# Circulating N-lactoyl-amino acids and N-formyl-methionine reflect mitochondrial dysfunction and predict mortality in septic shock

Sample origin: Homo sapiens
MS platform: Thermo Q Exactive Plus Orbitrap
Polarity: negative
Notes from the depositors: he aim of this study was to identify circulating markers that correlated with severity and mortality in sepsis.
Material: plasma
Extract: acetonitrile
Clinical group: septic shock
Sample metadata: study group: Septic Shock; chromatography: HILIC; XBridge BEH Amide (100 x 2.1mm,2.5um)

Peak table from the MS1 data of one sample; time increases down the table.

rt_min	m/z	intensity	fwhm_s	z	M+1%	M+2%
1.45	223.798	8.3e5	6	-	-	-
1.45	112.986	7.8e5	6	-	-	-
1.45	121.029	7.1e5	7	-	-	-
1.45	208.098	6.4e5	5	-	-	-
1.45	215.837	5.9e5	6	-	-	-
1.45	212.835	5.9e5	3	-	-	-
1.45	149.945	5.7e5	6	-	-	-
1.45	225.796	5.5e5	6	-	-	-
1.45	103.957	5.2e5	7	-	-	-
1.45	205.867	3.7e5	7	-	-	-
1.45	419.207	3.5e5	3	-	-	-
1.45	151.040	3.3e5	7	-	-	-
1.45	105.955	2.8e5	6	-	-	-
1.45	177.128	1.9e5	7	-	-	-
1.45	84.045	1.7e5	8	-	-	-
1.45	223.029	1.5e5	6	-	-	-
1.45	138.020	1.1e5	9	-	-	-
1.45	132.020	7.4e4	7	-	-	-
1.47	195.139	8.8e5	6	-	-	-
1.47	382.142	8.8e5	5	-	-	-
1.47	214.833	7.1e5	5	-	-	-
1.47	127.897	6.1e5	6	-	-	-
1.47	225.070	5.7e5	6	-	-	-
1.47	181.992	5.7e5	8	-	-	-
1.47	372.113	4.3e5	6	-	-	-
1.47	199.088	3.9e5	6	-	-	-
1.47	312.823	3.9e5	9	-	-	-
1.47	892.608	3.7e5	5	1	82	-
1.47	203.869	3.7e5	6	-	-	-
1.47	424.198	3.4e5	3	-	-	-
1.47	894.620	2.8e5	6	1	42	-
1.47	185.155	2.7e5	8	-	-	-
1.47	291.124	2.6e5	8	-	-	-
1.47	191.108	2.6e5	12	-	-	-
1.47	296.125	2.1e5	6	-	-	-
1.47	267.197	1.9e5	8	-	-	-
1.49	421.271	8.8e5	5	-	-	-
1.49	110.036	4.7e5	5	-	-	-
1.49	77.288	4.5e5	6	-	-	-
1.49	84.009	3.9e5	7	-	-	-
1.49	77.039	2.8e5	6	-	-	-
1.49	146.926	1.8e5	10	-	-	-
1.49	852.611	1.7e5	6	-	-	-
1.49	202.075	1.7e5	6	-	-	-
1.49	110.025	1.2e5	16	-	-	-
1.51	236.105	8.4e5	6	-	-	-
1.51	260.023	7.3e5	9	-	-	-
1.51	838.560	5.5e5	6	1	68	-
1.51	132.929	4.5e5	14	-	-	-
1.51	241.181	4.5e5	7	-	-	-
1.51	823.560	4.3e5	6	1	42	-
1.51	331.192	3.3e5	6	-	-	-
1.51	426.297	2.9e5	5	-	-	-
1.51	452.313	2.7e5	6	-	-	-
1.51	220.147	1.9e5	5	-	-	-
1.51	419.255	1.9e5	6	-	-	-
1.51	164.035	1.7e5	6	-	-	-
1.51	218.095	1.6e5	5	-	-	-
1.51	242.985	1.2e5	16	-	-	-
1.51	107.038	9.8e4	10	-	-	-
1.51	122.025	7.8e4	47	-	-	-
1.53	157.087	5.8e5	7	-	-	-
1.53	239.165	5.7e5	6	-	-	-
1.53	342.203	5.5e5	5	-	-	-
1.53	221.155	5.4e5	8	-	-	-
1.53	271.228	5.1e5	9	1	26	-
1.53	746.513	4.8e5	5	1	54	-
1.53	340.187	4.6e5	5	-	-	-
1.53	212.075	3.7e5	118	-	-	-
1.53	249.254	3.7e5	6	-	-	-
1.53	825.576	2.7e5	7	-	-	-
1.53	364.188	2.5e5	5	-	-	-
1.53	774.544	2.4e5	5	-	-	-
1.53	827.593	2.4e5	12	-	-	-
1.53	243.197	2.2e5	10	-	-	-
1.53	252.010	2.1e5	8	-	-	-
1.53	173.072	9.6e4	9	-	-	-
1.53	123.056	7.0e4	12	-	-	-
1.55	748.529	8.0e5	5	1	57	-
1.55	283.109	7.6e5	13	1	19	-
1.55	127.028	6.9e5	7	-	-	-
1.55	722.513	6.5e5	5	1	35	-
1.55	435.202	5.5e5	6	-	-	-
1.55	814.560	5.3e5	6	1	50	-
1.55	750.543	4.3e5	5	-	-	-
1.55	96.033	3.2e5	8	-	-	-
1.55	90.734	3.0e5	6	-	-	-
1.55	171.012	1.9e5	5	-	-	-
1.55	147.118	1.6e5	5	-	-	-
1.55	141.044	1.5e5	6	-	-	-
1.55	90.845	1.4e5	5	-	-	-
1.55	830.591	9.9e4	8	-	-	-
1.57	279.614	7.5e5	6	-	-	-
1.57	714.508	7.4e5	5	1	48	-
1.57	742.539	7.4e5	5	1	43	-
1.57	740.523	6.1e5	5	-	-	-
1.57	222.105	4.6e5	10	-	-	-
1.57	801.575	4.2e5	10	1	42	-
1.57	429.301	3.8e5	5	-	-	-
1.57	328.188	3.4e5	5	-	-	-
1.57	425.255	2.4e5	6	-	-	-
1.57	400.116	2.3e5	6	-	-	-
1.57	266.009	1.7e5	5	-	-	-
1.57	309.101	1.5e5	12	-	-	-
1.57	206.034	1.1e5	5	-	-	-
1.57	804.577	9.3e4	8	-	-	-
1.57	90.958	9.1e4	8	-	-	-
1.57	247.575	6.0e4	8	-	-	-
1.59	215.165	5.9e5	5	-	-	-
1.59	167.035	5.2e5	6	-	-	-
1.59	387.185	4.9e5	6	-	-	-
1.59	790.562	2.7e5	7	-	-	-
1.59	336.157	2.7e5	5	-	-	-
1.59	194.046	2.1e5	5	-	-	-
1.59	232.119	1.9e5	3	-	-	-
1.59	412.153	1.7e5	5	-	-	-
1.59	445.191	1.3e5	9	-	-	-
1.59	366.111	1.3e5	9	-	-	-
1.59	372.122	1.1e5	13	-	-	-
1.59	792.576	1.0e5	8	-	-	-
1.59	135.056	9.7e4	14	-	-	-
1.59	294.090	9.2e4	9	-	-	-
1.59	340.095	8.3e4	12	-	-	-
1.59	267.091	8.0e4	96	-	-	-
1.59	354.111	7.4e4	12	-	-	-
1.59	414.168	6.0e4	7	-	-	-
1.61	159.066	8.1e5	5	-	-	-
1.61	352.151	8.1e5	3	-	-	-
1.61	148.040	7.8e5	5	-	-	-
1.61	150.031	7.6e5	3	-	-	-
1.61	194.082	7.2e5	3	-	-	-
1.61	221.082	6.6e5	3	-	-	-
1.61	84.009	6.4e5	6	-	-	-
1.61	98.025	6.3e5	8	-	-	-
1.61	188.952	6.3e5	5	-	-	-
1.61	81.022	6.2e5	5	-	-	-
1.61	109.041	5.3e5	7	-	-	-
1.61	169.049	5.2e5	5	-	-	-
1.61	183.103	4.9e5	6	-	-	-
1.61	370.178	4.8e5	3	-	-	-
1.61	82.954	4.5e5	6	-	-	-
1.61	266.131	4.3e5	15	-	-	-
1.61	124.015	4.1e5	5	-	-	-
1.61	185.044	4.1e5	5	-	-	-
1.61	169.039	3.8e5	3	-	-	-
1.61	139.051	3.6e5	5	-	-	-
1.61	885.550	3.4e5	5	-	-	-
1.61	314.172	3.4e5	3	-	-	-
1.61	189.052	3.3e5	7	-	-	-
1.61	233.067	3.1e5	5	-	-	-
1.61	81.010	3.0e5	3	-	-	-
1.61	211.134	3.0e5	5	-	-	-
1.61	131.046	3.0e5	5	-	-	-
1.61	509.288	2.9e5	3	-	-	-
1.61	140.010	2.3e5	5	-	-	-
1.61	134.061	2.2e5	5	-	-	-
1.61	103.004	2.1e5	6	-	-	-
1.61	253.145	2.0e5	3	-	-	-
1.61	122.036	2.0e5	5	-	-	-
1.61	315.095	1.9e5	5	-	-	-
1.61	127.051	1.7e5	5	-	-	-
1.61	113.036	1.6e5	12	-	-	-
1.61	111.020	1.5e5	5	-	-	-
1.61	416.148	1.4e5	5	-	-	-
1.61	199.134	1.4e5	7	-	-	-
1.61	230.056	1.4e5	9	-	-	-
1.61	84.951	1.3e5	6	-	-	-
1.61	233.053	1.1e5	7	-	-	-
1.61	265.075	1.0e5	6	-	-	-
1.61	99.009	9.3e4	10	-	-	-
1.61	111.039	9.0e4	7	-	-	-
1.61	432.320	8.7e4	7	-	-	-
1.61	201.150	7.6e4	8	-	-	-
1.63	761.581	6.8e5	8	-	-	-
1.63	271.085	6.7e5	5	-	-	-
1.63	759.566	4.0e5	6	-	-	-
1.63	379.187	3.6e5	5	-	-	-
1.63	281.114	3.4e5	6	-	-	-
1.63	209.118	1.2e5	14	-	-	-
1.63	137.035	1.1e5	8	-	-	-
1.63	498.290	9.8e4	5	-	-	-
1.63	201.113	8.1e4	8	-	-	-
1.65	300.120	6.8e5	5	-	-	-
1.65	211.059	3.1e5	16	-	-	-
1.65	423.239	3.0e5	8	-	-	-
1.65	496.093	2.9e5	5	-	-	-
1.65	263.129	2.2e5	5	-	-	-
1.65	85.030	2.0e5	16	-	-	-
1.65	498.091	1.6e5	5	-	-	-
1.65	126.017	1.4e5	121	-	-	-
1.65	439.374	1.4e5	3	-	-	-
1.67	141.092	8.0e5	16	1	9	-
1.67	110.976	1.3e5	9	-	-	-
1.67	222.113	8.8e4	5	-	-	-
1.67	217.988	8.4e4	12	-	-	-
1.67	197.082	8.4e4	8	-	-	-
1.67	169.098	6.7e4	12	-	-	-
1.67	763.589	4.4e4	14	-	-	-
1.69	298.104	7.2e5	8	1	13	-
1.69	73.030	6.0e5	102	-	-	-
1.69	457.026	3.9e5	5	-	-	-
1.69	602.346	3.4e5	4	1	41	-
1.69	455.029	3.4e5	5	1	22	-
1.69	565.363	1.8e5	6	-	-	-
1.69	604.362	1.3e5	5	-	-	-
1.69	214.833	1.2e5	12	-	-	-
1.69	459.023	1.2e5	4	-	-	-
1.69	212.835	1.1e5	12	-	-	-
1.69	585.352	6.4e4	5	-	-	-
1.69	250.045	6.1e4	5	-	-	-
1.69	216.830	4.9e4	8	-	-	-
1.69	870.677	4.2e4	15	-	-	-
1.69	124.040	4.2e4	18	-	-	-
1.70	578.346	8.7e5	5	1	34	-
1.70	524.088	4.5e5	5	-	-	-
1.70	480.309	4.5e5	5	1	29	-
1.70	526.085	2.8e5	4	-	-	-
1.70	524.278	2.7e5	4	1	40	-
1.70	556.326	1.8e5	5	-	-	-
1.70	563.347	1.7e5	6	-	-	-
1.70	526.295	1.4e5	4	-	-	-
1.70	225.796	1.2e5	15	-	-	-
1.70	512.250	1.2e5	5	-	-	-
1.70	624.388	1.2e5	5	-	-	-
1.70	255.620	8.9e4	7	-	-	-
1.70	510.253	6.9e4	5	-	-	-
1.70	254.072	6.7e4	7	-	-	-
1.72	177.040	7.2e5	12	1	6	-
1.72	557.320	5.7e5	6	-	-	-
1.72	500.278	4.3e5	5	1	26	-
1.72	329.090	3.0e5	7	-	-	-
1.72	478.294	2.6e5	6	-	-	-
1.72	403.091	1.7e5	8	-	-	-
1.72	328.162	1.4e5	5	-	-	-
1.72	552.331	1.3e5	5	-	-	-
1.72	540.330	7.5e4	6	-	-	-
1.72	581.321	6.4e4	5	-	-	-
1.72	105.955	6.2e4	21	-	-	-
1.72	143.991	4.9e4	18	-	-	-
1.74	357.085	1.9e5	7	-	-	-
1.74	821.566	1.5e5	11	-	-	-
1.74	819.551	1.5e5	12	1	51	-
1.74	356.126	9.5e4	11	-	-	-
1.74	90.010	6.2e4	60	-	-	-
1.74	375.096	6.2e4	9	-	-	-
1.74	262.070	5.3e4	43	-	-	-
1.74	301.079	4.3e4	8	-	-	-
1.74	160.025	4.2e4	8	-	-	-
1.76	243.899	6.2e5	6	-	-	-
1.76	353.127	4.2e5	15	-	-	-
1.76	476.278	3.0e5	7	1	23	-
1.76	223.798	2.2e5	17	-	-	-
1.76	161.914	2.0e5	9	-	-	-
1.76	440.183	1.5e5	12	-	-	-
1.76	212.909	1.2e5	6	-	-	-
1.76	419.122	9.5e4	8	-	-	-
1.76	150.921	8.4e4	9	-	-	-
1.76	247.082	7.9e4	9	-	-	-
1.76	869.675	7.9e4	19	-	-	-
1.76	847.581	7.6e4	11	1	67	-
1.76	372.148	7.0e4	6	-	-	-
1.76	343.069	6.9e4	8	-	-	-
1.76	221.875	6.8e4	6	-	-	-
1.76	345.085	6.4e4	7	-	-	-
1.76	187.888	5.5e4	7	-	-	-
1.76	371.101	4.9e4	8	-	-	-
1.76	387.096	4.7e4	7	-	-	-
1.76	385.080	4.6e4	13	-	-	-
1.76	267.134	4.5e4	9	-	-	-
1.76	427.216	4.0e4	6	-	-	-
1.76	843.552	3.9e4	8	-	-	-
1.76	169.018	3.6e4	12	-	-	-
1.76	257.070	3.2e4	14	-	-	-
1.78	398.137	3.7e5	21	-	-	-
1.78	245.895	2.4e5	6	-	-	-
1.78	452.278	2.3e5	6	1	27	-
1.78	221.800	1.9e5	14	-	-	-
1.78	162.940	1.2e5	9	-	-	-
1.78	214.033	1.0e5	8	-	-	-
1.78	185.890	9.1e4	7	-	-	-
1.78	451.112	8.2e4	9	-	-	-
1.78	426.214	8.0e4	8	-	-	-
1.78	263.023	7.1e4	14	-	-	-
1.78	381.122	6.8e4	18	-	-	-
1.78	214.907	6.0e4	6	-	-	-
1.78	468.179	5.7e4	11	-	-	-
1.78	448.138	4.9e4	11	-	-	-
1.78	223.872	4.6e4	5	-	-	-
1.78	159.887	3.7e4	6	-	-	-
1.78	325.079	3.2e4	13	-	-	-
1.80	433.101	4.5e5	13	1	18	-
1.80	129.104	2.1e5	7	-	-	-
1.80	167.083	1.4e5	15	-	-	-
1.80	435.117	1.2e5	10	-	-	-
1.80	764.556	5.9e4	11	-	-	-
1.80	191.056	5.9e4	11	-	-	-
1.80	432.143	5.4e4	16	-	-	-
1.80	886.553	5.2e4	5	-	-	-
1.80	871.689	4.3e4	14	-	-	-
1.80	544.042	3.9e4	6	-	-	-
1.82	185.093	8.8e5	19	1	9	-
1.82	117.030	4.7e5	12	-	-	-
1.82	179.057	8.4e4	14	-	-	-
1.82	196.853	3.8e4	7	-	-	-
1.84	461.997	4.7e5	8	1	13	10
1.84	394.056	2.5e5	11	1	14	-
1.84	397.004	2.1e5	10	-	-	-
1.84	158.871	1.4e5	16	-	-	-
1.84	153.019	7.6e4	19	-	-	-
1.84	291.056	6.6e4	10	-	-	-
1.84	493.046	6.1e4	10	-	-	-
1.84	559.089	4.7e4	11	-	-	-
1.84	222.113	4.1e4	12	-	-	-
1.84	194.856	4.0e4	6	-	-	-
1.84	211.098	3.6e4	12	-	-	-
1.84	210.088	3.2e4	5	-	-	-
1.84	139.076	2.9e4	14	-	-	-
1.86	134.895	3.6e5	13	-	-	-
1.86	179.995	1.9e5	13	-	-	-
1.86	496.094	1.9e5	10	1	24	-
1.86	171.103	1.7e5	22	-	-	-
1.86	377.095	1.5e5	11	-	-	-
1.86	136.891	1.3e5	13	-	-	-
1.86	160.868	1.1e5	14	-	-	-
1.86	331.061	1.1e5	13	-	-	-
1.86	223.985	9.6e4	16	-	-	-
1.86	127.076	7.0e4	23	-	-	-
1.86	399.142	6.4e4	13	-	-	-
1.86	216.078	5.1e4	13	-	-	-
1.86	135.895	4.7e4	12	-	-	-
1.86	512.031	4.2e4	6	-	-	-
1.86	171.986	4.1e4	6	-	-	-
1.86	510.034	4.1e4	6	-	-	-
1.86	398.124	3.7e4	12	-	-	-
1.86	213.124	3.3e4	6	-	-	-
1.86	427.270	3.2e4	11	-	-	-
1.86	439.374	3.2e4	6	-	-	-
1.86	495.044	3.1e4	13	-	-	-
1.88	113.097	3.8e5	17	1	9	-
1.88	169.834	2.1e5	8	-	-	-
1.88	167.837	1.8e5	8	-	-	-
1.88	136.863	1.5e5	12	-	-	-
1.88	302.099	1.4e5	8	-	-	-
1.88	115.043	8.6e4	16	-	-	-
1.88	171.832	8.3e4	10	-	-	-
1.88	101.981	8.1e4	12	-	-	-
1.88	156.024	7.5e4	11	-	-	-
1.88	211.030	7.1e4	12	-	-	-
1.88	150.002	5.6e4	16	-	-	-
1.88	399.116	4.2e4	8	-	-	-
1.88	162.866	4.2e4	12	-	-	-
1.88	80.965	3.3e4	7	-	-	-
1.88	212.038	3.0e4	8	-	-	-
1.90	132.868	6.0e5	12	-	-	-
1.90	430.984	3.3e5	11	1	13	-
1.90	294.126	2.1e5	12	-	-	-
1.90	115.036	1.2e5	16	-	-	-
1.90	268.997	9.4e4	14	-	-	-
1.90	119.947	6.1e4	11	-	-	-
1.90	367.037	5.8e4	8	-	-	-
1.90	453.143	5.7e4	7	-	-	-
1.90	452.310	5.6e4	25	-	-	-
1.90	115.046	4.4e4	13	-	-	-
1.90	172.088	3.2e4	11	-	-	-
1.90	454.163	3.0e4	6	-	-	-
1.90	250.100	2.8e4	8	-	-	-
1.92	133.992	2.9e5	13	-	-	-
1.92	188.072	1.8e5	17	-	-	-
1.92	243.056	1.7e5	11	-	-	-
1.92	314.100	1.1e5	11	-	-	-
1.92	108.020	5.7e4	23	-	-	-
1.92	199.018	5.3e4	10	-	-	-
1.92	160.040	5.3e4	11	-	-	-
1.92	87.020	4.1e4	20	-	-	-
1.92	255.626	4.0e4	8	-	-	-
1.92	95.980	2.9e4	8	-	-	-
1.92	222.992	2.9e4	8	-	-	-
1.94	432.981	3.9e5	11	1	15	51
1.94	134.865	3.6e5	11	-	-	-
1.94	156.991	2.8e5	98	-	-	-
1.94	197.043	1.6e5	13	-	-	-
1.94	172.958	1.3e5	11	-	-	-
1.94	374.093	1.3e5	8	-	-	-
1.94	145.087	1.1e5	19	-	-	-
1.94	336.120	6.3e4	10	-	-	-
1.94	406.082	5.9e4	6	-	-	-
1.94	376.089	5.0e4	6	-	-	-
1.94	436.975	4.7e4	8	-	-	-
1.94	265.040	4.3e4	7	-	-	-
1.94	251.104	4.0e4	12	-	-	-
1.94	234.105	3.9e4	10	-	-	-
1.94	213.017	3.8e4	8	-	-	-
1.94	168.981	3.7e4	8	-	-	-
1.94	189.041	3.5e4	10	-	-	-
1.94	175.025	3.4e4	6	-	-	-
1.94	164.986	3.1e4	11	-	-	-
1.94	149.905	2.9e4	10	-	-	-
1.94	145.062	2.9e4	12	-	-	-
1.96	116.929	4.2e5	12	-	-	-
1.96	229.027	2.7e5	10	1	11	31
